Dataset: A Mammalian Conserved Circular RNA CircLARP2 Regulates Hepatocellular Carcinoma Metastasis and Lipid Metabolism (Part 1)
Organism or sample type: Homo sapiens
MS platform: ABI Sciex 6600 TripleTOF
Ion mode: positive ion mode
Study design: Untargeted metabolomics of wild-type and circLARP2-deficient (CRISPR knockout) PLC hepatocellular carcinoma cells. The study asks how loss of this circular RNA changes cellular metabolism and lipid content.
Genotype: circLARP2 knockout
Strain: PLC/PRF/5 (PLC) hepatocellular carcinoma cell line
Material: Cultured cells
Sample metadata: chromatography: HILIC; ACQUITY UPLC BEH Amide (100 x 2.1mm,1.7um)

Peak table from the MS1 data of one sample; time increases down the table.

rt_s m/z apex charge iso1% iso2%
287 552.806 2.2e3 - - -
287 572.772 2.0e3 - - -
288 666.753 1.6e4 1 21 72
288 568.780 1.2e4 1 16 52
288 290.881 1.2e4 - - -
288 372.827 1.1e4 - - -
288 470.804 1.1e4 1 11 40
288 715.849 9.7e3 1 17 56
288 617.874 8.8e3 - - -
288 602.776 7.1e3 1 21 83
288 308.847 6.7e3 - - -
288 403.964 5.2e3 1 16 -
288 825.847 4.8e3 - - -
288 486.834 4.7e3 - - -
288 504.798 4.6e3 - - -
288 374.824 4.4e3 - - -
288 423.919 4.0e3 - - -
288 633.888 3.9e3 - - -
288 220.940 3.8e3 - - -
288 310.846 3.2e3 - - -
288 362.903 3.2e3 - - -
288 697.894 3.2e3 - - -
288 376.932 3.1e3 - - -
288 599.919 3.1e3 - - -
288 519.899 2.9e3 - - -
288 670.753 2.9e3 - - -
288 656.830 2.9e3 - - -
288 264.928 2.5e3 - - -
288 923.819 2.5e3 1 32 84
288 488.833 2.5e3 - - -
288 394.907 2.4e3 - - -
288 748.756 2.3e3 - - -
288 278.954 2.3e3 - - -
288 514.831 2.3e3 - - -
288 699.887 2.2e3 - - -
288 318.878 2.2e3 - - -
288 490.879 2.1e3 - - -
288 588.856 2.0e3 - - -
289 862.711 8.8e3 1 26 77
289 584.811 5.0e3 - - -
